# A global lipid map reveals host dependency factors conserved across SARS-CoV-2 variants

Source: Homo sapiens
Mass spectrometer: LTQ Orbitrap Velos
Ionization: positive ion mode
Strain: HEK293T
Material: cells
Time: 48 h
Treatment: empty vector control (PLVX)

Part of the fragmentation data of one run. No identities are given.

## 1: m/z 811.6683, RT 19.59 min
Top, above 70% of base peak:
753.6318
Mid, 10-30%:
184.0527, 714.6506
Low, below 10%:
185.1225, 208.1330, 752.6912, 528.2838, 605.7052, 725.5513, 794.5331, 768.5757, 769.6570

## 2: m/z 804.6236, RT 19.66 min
Top, above 70% of base peak:
605.6171
High, 30-70%:
746.6530
Mid, 10-30%:
619.6055, 663.6926, 631.7128
Low, below 10%:
184.1838, 745.6046, 761.5630

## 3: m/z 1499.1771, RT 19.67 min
Top, above 70% of base peak:
746.5937, 753.6732
Mid, 10-30%:
767.7188, 760.6616, 752.9233
Low, below 10%:
929.6816, 936.7449, 747.6426, 1440.3086

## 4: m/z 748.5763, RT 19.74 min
Top, above 70% of base peak:
184.0737
Mid, 10-30%:
185.0773, 186.0782

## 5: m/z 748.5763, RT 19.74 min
Top, above 70% of base peak:
184.0649
High, 30-70%:
364.2706
Mid, 10-30%:
385.2805, 185.0607, 730.5341
Low, below 10%:
186.0373, 624.5328

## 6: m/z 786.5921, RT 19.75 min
Top, above 70% of base peak:
184.0737
Mid, 10-30%:
185.0773
Low, below 10%:
186.0781

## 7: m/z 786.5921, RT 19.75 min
Top, above 70% of base peak:
184.0380
Mid, 10-30%:
185.0018
Low, below 10%:
743.5056, 186.0374, 727.5286, 504.2995

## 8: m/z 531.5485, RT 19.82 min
Top, above 70% of base peak:
271.3133
Mid, 10-30%:
289.3233, 259.3134
Low, below 10%:
105.0011

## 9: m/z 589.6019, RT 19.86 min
Top, above 70% of base peak:
513.5094, 531.4943
High, 30-70%:
251.2690
Mid, 10-30%:
233.2318, 572.3676, 533.4245
Low, below 10%:
265.3236, 309.1978, 529.6110, 508.5317, 543.6785, 287.2552, 493.9329

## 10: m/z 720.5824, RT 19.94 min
Top, above 70% of base peak:
184.0608
Mid, 10-30%:
185.0813, 186.0774
Low, below 10%:
677.5970

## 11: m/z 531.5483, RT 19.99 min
Top, above 70% of base peak:
271.3130
Mid, 10-30%:
105.0008, 289.3236, 259.3130
Low, below 10%:
498.5923, 410.8523, 330.1844, 123.1605, 100.8934

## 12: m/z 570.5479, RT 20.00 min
Top, above 70% of base peak:
272.3080
High, 30-70%:
225.1697
Mid, 10-30%:
254.2855, 328.3258
Low, below 10%:
496.5797, 135.1414, 149.1001, 121.0621, 207.2043, 123.1077, 153.1085

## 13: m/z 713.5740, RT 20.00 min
Top, above 70% of base peak:
572.5548
Mid, 10-30%:
570.5504, 571.5518
Low, below 10%:
184.0728, 273.3013, 388.7756

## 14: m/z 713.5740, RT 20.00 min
Top, above 70% of base peak:
572.6325
Mid, 10-30%:
571.6724, 570.6419

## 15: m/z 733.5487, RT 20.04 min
Top, above 70% of base peak:
164.0087, 570.5484, 592.5304
High, 30-70%:
120.9663
Mid, 10-30%:
690.5074, 184.0737
Low, below 10%:
448.2821, 145.9981, 733.5502, 401.2072, 272.2972, 225.2217, 610.5399, 419.2173

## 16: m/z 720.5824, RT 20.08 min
Top, above 70% of base peak:
184.0738
Mid, 10-30%:
185.0774, 186.0782

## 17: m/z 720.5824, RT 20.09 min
Top, above 70% of base peak:
184.0533
Mid, 10-30%:
185.0441, 186.0443

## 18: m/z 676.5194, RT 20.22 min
Top, above 70% of base peak:
312.2626
High, 30-70%:
313.2656, 311.2593
Mid, 10-30%:
365.2655, 267.2884
Low, below 10%:
535.5099, 364.2625, 366.2686, 266.2843, 95.0861, 121.1020, 97.1018, 124.9384, 658.5092

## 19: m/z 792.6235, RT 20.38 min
Top, above 70% of base peak:
651.5242
High, 30-70%:
734.6259, 607.6264
Mid, 10-30%:
733.5724, 184.0290, 774.6588
Low, below 10%:
606.6907, 605.6271, 612.6713, 749.5990, 526.4293

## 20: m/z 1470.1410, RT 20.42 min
Top, above 70% of base peak:
735.5782, 734.5544
High, 30-70%:
736.5619
Mid, 10-30%:
749.5764, 748.5555
Low, below 10%:
750.5753, 918.7192, 1411.2407, 919.6460, 917.6740

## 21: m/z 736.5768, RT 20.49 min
Top, above 70% of base peak:
184.0739
Mid, 10-30%:
185.0774, 186.0782

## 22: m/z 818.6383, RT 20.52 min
Top, above 70% of base peak:
760.5529, 184.0240
Mid, 10-30%:
677.5504, 578.4549
Low, below 10%:
633.7368, 480.4878

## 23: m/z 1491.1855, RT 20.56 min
Top, above 70% of base peak:
943.6298, 760.5870
High, 30-70%:
731.6309
Low, below 10%:
774.5869, 730.7128, 745.7284, 761.6305

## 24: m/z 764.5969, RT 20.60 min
Top, above 70% of base peak:
184.0738
High, 30-70%:
186.0782, 185.0774
Mid, 10-30%:
187.0818

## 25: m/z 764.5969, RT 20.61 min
Top, above 70% of base peak:
184.0251
High, 30-70%:
186.0002, 184.9963
Low, below 10%:
187.0980

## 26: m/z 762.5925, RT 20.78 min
Top, above 70% of base peak:
184.0220
Mid, 10-30%:
185.0271, 378.2539
Low, below 10%:
385.2949, 186.0551, 744.5677

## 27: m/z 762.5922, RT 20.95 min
Top, above 70% of base peak:
184.0737
Mid, 10-30%:
185.0772
Low, below 10%:
186.0779

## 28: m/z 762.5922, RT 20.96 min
Top, above 70% of base peak:
184.0379
Mid, 10-30%:
185.0410
Low, below 10%:
506.3806, 186.0563, 719.6338

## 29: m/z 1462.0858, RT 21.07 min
Top, above 70% of base peak:
603.6876
High, 30-70%:
744.7653, 718.6002
Mid, 10-30%:
742.8554, 549.5670, 577.5615
Low, below 10%:
791.6112

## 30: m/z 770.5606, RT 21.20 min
Top, above 70% of base peak:
629.6147
Mid, 10-30%:
184.0440, 628.6540
Low, below 10%:
627.6225

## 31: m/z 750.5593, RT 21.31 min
Top, above 70% of base peak:
184.0737
Mid, 10-30%:
185.0773
Low, below 10%:
186.0781

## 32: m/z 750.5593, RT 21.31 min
Top, above 70% of base peak:
184.0640
Mid, 10-30%:
663.4916, 185.1198, 626.7367, 706.6335, 707.5403, 392.3345
Low, below 10%:
625.6872, 186.1339, 364.3659, 608.8511

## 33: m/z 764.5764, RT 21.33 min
Top, above 70% of base peak:
378.2786
High, 30-70%:
387.3042
Mid, 10-30%:
404.3279, 746.5975
Low, below 10%:
361.2884, 184.0341, 280.3333, 623.5907

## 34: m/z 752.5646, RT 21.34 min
Top, above 70% of base peak:
390.3580
High, 30-70%:
611.6235, 363.3307
Mid, 10-30%:
734.6572, 364.3112
Low, below 10%:
389.3609, 693.7484, 665.3058

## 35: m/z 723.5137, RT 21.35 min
Top, above 70% of base peak:
625.5176, 603.5361
High, 30-70%:
184.0735, 146.9821, 599.5029, 185.0767
Mid, 10-30%:
120.9664, 577.5131, 680.4724, 186.0771, 608.3968, 664.4512
Low, below 10%:
598.2805, 204.7765, 287.1130, 441.2339, 349.0870, 265.2510, 645.3510, 382.7295, 214.8646, 577.3057, 558.0107, 194.7960, 159.9003, 179.1854, 194.9596, 172.0261, 100.9061, 111.0770, 95.8789, 94.0677

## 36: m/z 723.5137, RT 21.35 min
Top, above 70% of base peak:
625.5948
High, 30-70%:
599.5589, 664.5464
Mid, 10-30%:
706.4847, 184.0834, 603.6628
Low, below 10%:
680.5425, 663.4632, 577.7064, 679.5892, 185.1571, 705.4413

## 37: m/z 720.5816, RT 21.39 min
Top, above 70% of base peak:
184.0737
Mid, 10-30%:
185.0773, 186.0780
Low, below 10%:
720.5820

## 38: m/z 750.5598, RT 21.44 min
Top, above 70% of base peak:
184.0737
Mid, 10-30%:
185.0774, 186.0782

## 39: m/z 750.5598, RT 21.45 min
Top, above 70% of base peak:
184.0726
High, 30-70%:
663.4977
Mid, 10-30%:
707.6835, 609.6492, 364.2794, 721.1624, 626.6981, 608.6069, 185.1328, 652.6289
Low, below 10%:
603.6642, 707.0717, 607.3937, 466.2388, 732.5406, 387.3911, 392.8085, 551.5874, 390.3269, 587.5177, 604.5551, 627.6666, 714.4450, 186.0726

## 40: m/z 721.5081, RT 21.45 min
Top, above 70% of base peak:
184.0736
High, 30-70%:
185.0772, 186.0782
Low, below 10%:
187.0823, 291.2330, 133.0867, 225.0352, 363.8784, 286.8222
